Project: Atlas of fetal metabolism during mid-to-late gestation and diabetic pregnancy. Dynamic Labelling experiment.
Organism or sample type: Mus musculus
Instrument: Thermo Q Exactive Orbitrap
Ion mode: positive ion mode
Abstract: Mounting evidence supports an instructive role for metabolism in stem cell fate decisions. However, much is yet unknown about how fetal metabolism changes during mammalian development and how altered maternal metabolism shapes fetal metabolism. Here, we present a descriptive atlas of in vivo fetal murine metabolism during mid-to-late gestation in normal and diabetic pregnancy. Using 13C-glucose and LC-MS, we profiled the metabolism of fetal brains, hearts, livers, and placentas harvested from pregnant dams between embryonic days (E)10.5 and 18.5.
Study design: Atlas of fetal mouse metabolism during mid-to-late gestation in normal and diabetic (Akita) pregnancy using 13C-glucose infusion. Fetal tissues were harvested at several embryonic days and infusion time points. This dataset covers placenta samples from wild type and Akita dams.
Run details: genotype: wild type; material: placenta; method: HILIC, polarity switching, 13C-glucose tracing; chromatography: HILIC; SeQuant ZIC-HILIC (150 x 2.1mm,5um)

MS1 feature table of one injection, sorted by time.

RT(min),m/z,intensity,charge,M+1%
5.22,123.0553,2.0e4,-,-
5.22,154.0442,2.0e4,-,-
5.22,252.0478,1.9e4,-,-
5.22,391.9598,1.8e4,-,-
5.22,245.1602,1.8e4,-,-
5.22,96.0893,1.8e4,-,-
5.22,159.0763,1.7e4,-,-
5.22,261.1207,1.7e4,-,-
5.22,279.1583,1.7e4,-,-
5.22,173.0808,1.7e4,-,-
5.22,256.2629,1.6e4,-,-
5.22,396.9150,1.6e4,-,-
5.22,117.0660,1.6e4,-,-
5.22,304.8990,1.6e4,-,-
5.22,150.0265,1.6e4,-,-
5.22,132.0655,1.5e4,-,-
5.22,74.0606,1.5e4,-,-
5.22,292.1749,1.5e4,-,-
5.22,222.1122,1.5e4,-,-
5.22,107.0858,1.4e4,-,-
5.22,117.1025,1.3e4,-,-
5.22,231.1336,1.3e4,-,-
5.22,290.1592,1.3e4,-,-
5.22,144.9928,1.2e4,-,-
5.22,121.9662,1.2e4,-,-
5.22,371.0226,1.2e4,-,-
5.22,127.0867,1.2e4,-,-
5.22,370.2328,1.2e4,-,-
5.22,142.1225,1.1e4,-,-
5.22,122.0601,1.1e4,-,-
5.22,219.1741,1.1e4,-,-
5.22,169.0857,1.0e4,-,-
5.22,137.0961,1.0e4,-,-
5.22,300.9274,1.0e4,-,-
5.22,237.1955,9.8e3,-,-
5.22,310.1488,9.8e3,-,-
5.22,89.0602,9.8e3,-,-
5.22,335.1954,9.7e3,-,-
5.22,213.1595,9.5e3,-,-
5.22,113.0711,9.3e3,-,-
5.22,168.1018,9.2e3,-,-
5.22,127.0753,8.8e3,-,-
5.22,183.1013,8.4e3,-,-
5.22,200.1281,8.3e3,-,-
5.22,316.0679,8.1e3,-,-
5.22,123.9643,7.9e3,-,-
5.22,298.0963,7.3e3,-,-
5.22,169.0970,6.2e3,-,-
5.28,266.0743,5.5e4,-,-
5.28,455.1798,5.4e4,-,-
5.28,487.1774,3.8e4,-,-
5.28,221.1129,2.9e4,-,-
5.28,230.1498,2.2e4,-,-
5.28,147.0802,1.4e4,-,-
5.28,203.1022,1.0e4,-,-
5.34,152.0564,7.5e4,-,-
5.34,182.0480,2.9e4,-,-
5.34,113.0478,1.2e4,-,-
5.34,174.9977,1.2e4,-,-
5.34,220.1172,1.2e4,-,-
5.34,159.0651,9.8e3,-,-
5.34,111.0443,9.6e3,-,-
5.34,283.1246,9.6e3,-,-
5.34,166.1072,7.7e3,-,-
5.39,194.0480,9.6e4,1,9
5.39,294.1807,6.6e4,1,16
5.39,274.1391,6.2e4,1,25
5.39,204.1340,5.9e4,-,-
5.39,74.0243,3.7e4,-,-
5.39,154.0973,3.3e4,-,-
5.39,180.1017,3.2e4,-,-
5.39,146.0269,2.8e4,-,-
5.39,280.1595,2.6e4,-,-
5.39,216.0294,1.4e4,-,-
5.39,322.1860,1.2e4,-,-
5.39,158.0269,1.0e4,-,-
5.39,197.0580,7.1e3,-,-
5.39,292.1282,6.6e3,-,-
5.39,206.0667,5.1e3,-,-
5.45,124.0869,1.0e5,-,-
5.45,105.0742,4.4e4,-,-
5.45,310.1391,3.9e4,-,-
5.45,295.1282,3.9e4,-,-
5.45,257.1241,2.4e4,-,-
5.45,205.1007,2.0e4,-,-
5.45,129.1022,1.5e4,-,-
5.45,156.0654,1.4e4,-,-
5.45,245.0764,1.4e4,-,-
5.45,209.0555,1.3e4,-,-
5.45,96.0641,1.0e4,-,-
5.45,112.0757,1.0e4,-,-
5.45,212.0602,9.7e3,-,-
5.45,210.1126,9.5e3,-,-
5.45,144.1382,8.3e3,-,-
5.45,149.0596,5.5e3,-,-
5.45,170.1287,4.7e3,-,-
5.51,174.0385,1.1e5,-,-
5.51,227.1135,6.2e4,-,-
5.51,230.1382,3.3e4,-,-
5.51,217.1540,2.0e4,-,-
